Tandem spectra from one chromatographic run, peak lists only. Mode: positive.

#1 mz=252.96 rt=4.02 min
strong (>30%): 198.92 200.92 216.94 216.94 234.95 252.95
medium (5-30%): 53.27 69.62 69.71 120.96 125.98 130.72 131.81 139.06 156.15 156.98 166.96 168.93 170.05 171.91 173.93 180.93 181.92 183.90 186.93 188.25 194.92 198.53 199.93 208.92 212.92 213.92 217.94 218.89 235.94 248.94

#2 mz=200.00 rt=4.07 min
strong (>30%): 75.92 97.63 120.96 140.96 144.96 151.95 156.96 158.97 174.97 175.97 176.98
medium (5-30%): 56.87 60.02 97.55 97.99 99.03 100.96 105.76 107.47 113.96 116.93 121.94 129.17 131.98 134.36 136.94 138.97 139.95 144.90 154.16 156.42 157.96 162.94 177.98 194.91 194.98

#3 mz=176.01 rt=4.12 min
strong (>30%): 46.19 63.14 82.97 120.94 120.95 123.01 125.56 138.98 140.96 143.98 156.96 157.97 158.98 167.01
medium (5-30%): 51.39 77.67 84.95 116.93 116.97 118.96 121.99 132.01 134.94 138.95 139.95 152.95 155.11 170.96 173.06
weak (<5%): 155.26

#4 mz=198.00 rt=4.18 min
strong (>30%): 138.95 156.96 158.97 174.98
medium (5-30%): 46.93 48.78 50.50 50.85 55.15 56.95 68.73 80.06 93.77 97.29 109.79 115.76 116.94 120.95 122.94 124.92 135.95 147.70 148.95 150.95 152.47 152.95 153.97 157.97 158.00 162.52 171.93 175.97 178.92 179.97 189.98 194.98

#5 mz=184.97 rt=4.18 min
strong (>30%): 88.95 92.38 97.96 97.99 98.96 115.97 116.93 133.98 134.48 135.98 143.46 145.95 152.95 172.97 174.98
medium (5-30%): 106.96 107.01 112.96 115.87 116.09 116.57 118.97 120.95 124.97 125.22 131.64 134.94 134.98 135.45 143.42 143.48 144.15 148.95 151.28 156.98 158.96

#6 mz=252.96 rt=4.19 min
strong (>30%): 116.90 198.93 204.95 216.94 234.95 234.99 252.95 252.97
medium (5-30%): 48.14 49.38 75.70 84.06 87.20 96.99 105.21 112.40 121.51 124.54 136.93 145.06 150.57 156.97 158.93 160.00 169.01 185.91 199.92 200.94 208.93 216.40 216.97 217.93 231.55 231.93 234.77 235.94

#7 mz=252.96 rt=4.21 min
strong (>30%): 180.92 198.93 210.42 216.94 234.95
medium (5-30%): 47.21 61.70 93.58 97.21 109.02 118.61 127.14 135.94 150.11 158.01 158.93 159.12 170.92 181.08 183.90 191.91 196.33 199.91 200.93 201.94 203.94 208.91 222.91 230.94 232.93 235.95 236.96 239.61 252.95
weak (<5%): 216.98

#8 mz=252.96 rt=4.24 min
strong (>30%): 198.93 216.94 234.95
medium (5-30%): 55.91 74.68 91.80 98.37 100.15 111.09 120.90 120.95 134.94 135.52 138.96 139.12 150.47 158.92 168.97 173.93 178.92 180.92 181.92 181.93 182.93 183.91 196.92 199.42 200.94 203.93 210.92 212.93 217.93 218.92 236.94 239.94 252.96

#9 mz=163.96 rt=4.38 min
strong (>30%): 88.96 100.95 106.96 124.97 133.98 134.48 134.94 138.95 142.99 156.96 163.96
medium (5-30%): 126.53

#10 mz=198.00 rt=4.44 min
strong (>30%): 89.01 93.25 94.70 120.95 122.95 134.93 138.95 139.95 140.96 152.96 156.97 157.97 158.96 174.97 177.00 192.98 194.92
medium (5-30%): 52.71 54.28 74.23 82.64 85.37 93.74 112.83 116.00 117.40 134.94 140.90 140.95 147.72 159.98 166.96 175.98 176.98 177.12 194.99

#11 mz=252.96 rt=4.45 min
strong (>30%): 135.66 163.96 177.38 180.91 194.69 198.93 201.01 203.89 213.89 216.94 233.43 234.95
medium (5-30%): 64.82 69.48 78.64 114.69 125.78 141.62 152.96 158.93 176.95 186.92 193.90 194.91 199.93 200.91 200.92 208.92 212.91 222.05 232.93 234.88 235.94 236.95 252.94 252.97

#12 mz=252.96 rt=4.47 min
strong (>30%): 198.93 200.92 216.94 234.95
medium (5-30%): 49.43 65.44 102.36 116.31 129.50 137.46 156.98 158.93 167.42 168.92 169.19 169.34 177.40 180.91 186.99 191.12 199.93 204.43 208.93 213.91 218.42 218.92 222.43 234.63 234.98 235.95 236.93 236.96 237.94 240.83 252.95 252.98

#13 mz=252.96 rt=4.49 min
strong (>30%): 97.00 114.18 125.94 198.93 216.90 216.94 234.94
medium (5-30%): 101.26 114.37 136.12 138.96 140.92 151.91 155.04 155.93 156.31 159.10 180.92 181.50 186.92 195.54 199.93 200.93 203.91 208.93 217.94 218.94 227.50 231.93 232.95 235.94 236.92 236.95 237.94 252.95

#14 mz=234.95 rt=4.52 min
strong (>30%): 146.94 198.93 202.95 234.95
medium (5-30%): 132.90 134.94 138.96 155.92 156.97 168.92 170.96 174.94 181.04 182.89 184.15 196.36 197.85 206.94 207.93 210.92 216.93 216.93 216.94 217.94 218.93

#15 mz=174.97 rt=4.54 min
strong (>30%): 115.97 119.13 120.97 134.98 135.97 138.95 142.48 143.48 154.96 156.94 156.96
medium (5-30%): 90.14 122.95 134.94 137.78 137.86 138.64 139.96 140.94 157.03 157.30 157.37 157.98 158.09 174.97 175.03

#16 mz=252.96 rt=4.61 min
strong (>30%): 180.92 198.93 216.94 230.92 234.95
medium (5-30%): 93.07 93.67 100.02 117.06 138.69 139.55 142.40 146.59 149.91 161.95 169.55 178.93 185.01 187.92 195.41 199.90 200.60 204.42 205.93 208.93 212.92 214.42 214.94 217.91 217.93 221.92 228.88 236.94 239.48 252.94 252.95

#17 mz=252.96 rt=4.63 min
strong (>30%): 198.93 234.95
medium (5-30%): 57.27 62.30 85.92 91.00 116.94 132.91 136.71 138.97 140.91 141.70 143.09 147.04 156.97 158.93 181.91 185.91 193.00 193.91 197.40 200.92 204.81 208.94 215.30 216.18 216.94 217.94 218.92 221.92 222.93 232.93 235.96 236.98 239.92 252.95

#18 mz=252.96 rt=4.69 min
strong (>30%): 102.91 140.93 142.97 198.93 216.94 234.95
medium (5-30%): 50.09 53.65 64.83 68.05 74.94 77.79 120.95 123.39 126.87 134.95 136.53 148.91 150.91 166.73 174.95 178.92 179.90 180.93 181.92 182.43 186.94 199.91 207.61 208.93 209.42 228.99 236.94 238.92 239.94 252.93

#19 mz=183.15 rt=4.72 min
strong (>30%): 88.96 106.96 118.05 120.96 124.98 132.05 133.77 133.98 134.95 138.97 142.99 148.94 152.96 154.95 156.99 163.96 168.96
medium (5-30%): 91.47 97.96 105.97 137.98 176.90

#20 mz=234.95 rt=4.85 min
strong (>30%): 116.93 234.95
medium (5-30%): 61.54 120.96 132.92 140.46 149.90 150.97 152.95 155.92 158.98 159.13 159.48 164.92 164.97 168.93 170.92 172.09 173.05 184.90 198.94 212.42 212.76 212.97 230.94
weak (<5%): 216.92

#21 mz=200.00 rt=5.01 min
strong (>30%): 60.51 72.43 102.19 109.50 113.28 116.14 116.97 120.95 122.95 132.91 133.07 138.99 140.96 141.41 141.95 150.94 154.80 156.96 157.96 158.97 159.00 160.97 168.96 174.97 174.98 175.97 176.98 178.99 191.93 193.98
medium (5-30%): 87.27 116.93 120.97 131.98 138.95 176.00

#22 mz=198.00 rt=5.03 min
strong (>30%): 65.87 79.00 97.57 105.03 113.97 116.93 120.95 121.95 122.95 126.65 138.96 139.96 140.96 141.97 156.89 156.96 156.98 157.96 158.97 168.92 168.96 170.91 174.94 174.97 175.97 176.98 181.25 192.98
medium (5-30%): 62.18 121.04 152.95 158.99 166.94 166.96 170.97 176.86

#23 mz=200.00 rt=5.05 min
strong (>30%): 122.95 138.96 140.96 156.97 158.97 174.97 176.98
medium (5-30%): 51.57 57.29 61.79 64.59 79.08 79.58 88.74 91.97 92.51 98.08 104.05 107.83 120.94 121.94 122.77 130.48 133.46 139.97 142.96 151.04 154.06 157.96 167.92 172.10 178.92 180.93 192.98 193.98 194.91

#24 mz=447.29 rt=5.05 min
strong (>30%): 447.29
medium (5-30%): 54.86 161.53 164.05 187.07 206.91 213.87 240.88 286.87 287.08 300.93 305.83 315.83 316.85 323.12 328.39 332.89 333.85 352.94 354.40 367.15 379.46 380.18 386.90 387.33 395.21 403.43 412.88 417.70 429.86
weak (<5%): 292.89 427.15 447.60

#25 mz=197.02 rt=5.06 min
strong (>30%): 104.89 120.96 138.95 143.95 151.11 152.95 156.91 156.97 171.96 174.97 174.99 175.02 175.97 176.98 186.93
medium (5-30%): 45.46 51.83 67.77 101.87 122.78 134.95 136.98 138.65 139.96 140.96 140.98 144.33 148.93 150.96 153.95 158.97 159.12 174.00 176.90 179.07

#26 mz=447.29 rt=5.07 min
strong (>30%): 385.20 447.29
medium (5-30%): 111.28 124.09 141.48 189.06 211.11 212.92 251.12 259.37 263.88 267.90 285.90 301.36 308.46 311.32 323.86 327.88 336.83 340.36 340.87 341.87 342.26 342.88 352.89 366.86 374.81 376.82 381.85 382.84 387.16 390.77 396.84 404.83 412.88 423.85

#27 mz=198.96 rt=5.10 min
strong (>30%): 120.95 134.94 138.95 140.96 156.96 158.97 174.98 176.98
medium (5-30%): 46.63 51.93 70.36 72.64 73.35 77.14 87.19 87.97 105.07 106.99 110.23 116.48 116.93 116.97 117.94 129.95 139.96 142.97 146.48 147.00 148.64 148.94 154.96 160.91 161.17 165.01 175.97 177.01

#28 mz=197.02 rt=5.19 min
strong (>30%): 48.25 53.01 54.35 58.36 70.55 75.56 91.25 107.00 114.07 120.95 123.39 138.95 140.96 158.97 174.97 176.98 193.99 194.99
medium (5-30%): 62.93 67.94 97.97 110.31 118.97 149.49 156.48 156.97 157.95 159.14 162.94 167.00 174.00 175.00 175.97 175.98 194.89
weak (<5%): 134.44

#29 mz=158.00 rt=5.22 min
strong (>30%): 86.60 115.97 116.93 117.47 124.98 133.98 134.94 142.98
medium (5-30%): 51.22 51.34 80.09 97.99 120.94 134.49 138.96 154.95

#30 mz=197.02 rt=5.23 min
strong (>30%): 116.97 120.95 120.98 122.95 138.96 139.95 140.96 154.99 156.96 158.46 158.97 159.74 164.98 174.98 176.99
medium (5-30%): 75.79 84.29 134.94 135.03 142.53 144.98 149.24 157.79 157.97 158.25 166.96 170.97 175.97 193.00
weak (<5%): 148.95

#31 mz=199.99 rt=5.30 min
strong (>30%): 86.38 89.46 94.79 120.95 138.95 138.97 140.96 172.96
medium (5-30%): 58.63 65.47 77.89 79.72 85.05 98.76 100.96 113.96 116.93 122.96 133.09 134.94 138.50 138.79 138.96 138.98 139.95 142.46 143.99 150.96 158.96 159.99 160.91 174.98 175.97 176.96 190.87 191.95

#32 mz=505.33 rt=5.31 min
strong (>30%): 272.91 505.33
medium (5-30%): 80.72 125.73 143.51 145.07 187.04 191.11 240.49 311.06 313.87 314.82 337.34 337.87 350.89 360.43 370.90 371.25 387.88 388.37 399.08 402.80 405.46 405.82 412.86 414.85 446.85 456.36 459.32 476.43 477.24 484.83 496.72 503.19 505.27 505.41

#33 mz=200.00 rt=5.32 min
strong (>30%): 48.27 60.66 84.48 116.93 120.95 122.94 123.09 127.95 138.95 138.98 139.96 141.02 141.95 156.96 157.97 158.97 168.97 173.98 174.97 176.01 176.97 178.03 178.99
medium (5-30%): 47.78 48.93 49.73 55.28 66.52 99.93 101.17 124.75 129.59 140.95 159.00 159.96 180.92

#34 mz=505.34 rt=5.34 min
strong (>30%): 505.33
medium (5-30%): 138.92 165.99 217.15 237.10 249.11 249.15 276.98 304.07 318.39 332.84 335.41 343.82 352.87 369.20 390.79 391.21 406.88 414.75 414.85 421.15 426.16 429.85 442.81 503.31 505.44
weak (<5%): 229.04

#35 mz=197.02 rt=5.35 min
strong (>30%): 138.95 147.43 156.96
medium (5-30%): 50.88 59.89 61.78 86.64 94.09 98.97 105.22 107.21 113.03 113.14 120.93 120.95 122.61 122.95 134.95 137.00 139.97 140.96 148.97 150.96 152.95 157.95 157.97 161.98 171.04 174.97 175.44 175.99 176.97 178.92 186.92 193.05 197.07

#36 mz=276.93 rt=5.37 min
strong (>30%): 134.93 172.07 192.76 197.01 198.94 199.94 209.91 216.94 217.11 226.00 230.94 234.95
medium (5-30%): 72.76 84.52 89.14 118.93 119.91 149.02 182.26 186.24 186.62 197.04 200.95 212.91 218.94 236.95 255.92 277.14

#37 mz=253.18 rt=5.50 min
strong (>30%): 234.95
medium (5-30%): 60.03 63.28 111.43 119.05 138.96 147.05 149.05 151.93 156.98 161.05 165.66 165.90 167.91 174.91 180.91 193.23 195.97 198.93 199.91 200.93 205.95 208.92 216.93 221.06 223.41 232.94 235.00 252.95 253.17
weak (<5%): 217.93

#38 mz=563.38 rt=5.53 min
strong (>30%): 68.47 158.97 401.23 563.38
medium (5-30%): 173.05 189.02 275.17 297.04 363.94 370.35 381.88 385.30 388.90 388.93 423.33 426.90 427.25 437.96 450.93 454.83 455.54 456.84 457.86 462.83 478.33 498.49 498.80 502.80 515.76 523.30 546.97 561.39 563.24 563.44 563.65 563.74

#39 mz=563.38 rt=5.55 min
strong (>30%): 563.37
medium (5-30%): 100.00 136.93 137.09 160.57 188.96 251.14 258.00 331.21 361.23 363.13 370.88 373.87 386.46 387.86 389.26 392.73 393.82 417.29 418.34 424.82 436.98 440.81 444.83 450.32 492.92 496.85 509.25 516.81 533.21 545.96 556.05 560.31 560.88 561.00 563.21

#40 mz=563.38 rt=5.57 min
strong (>30%): 563.37 563.45
medium (5-30%): 220.56 257.90 293.11 293.59 350.86 354.54 370.94 388.84 397.86 431.77 433.36 439.01 442.81 446.79 466.87 470.99 477.88 506.35 517.90 561.36 563.20

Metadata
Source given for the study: Actinomyces
Mass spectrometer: maXis
Study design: Fractions of extracts from 39 marine-derived actinomycete bacterial strains were analysed by LC-MS for natural product discovery. Solvent blanks are interspersed between samples. No experimental comparison is designed.
Title: ICBG Stuffs Upload
Repository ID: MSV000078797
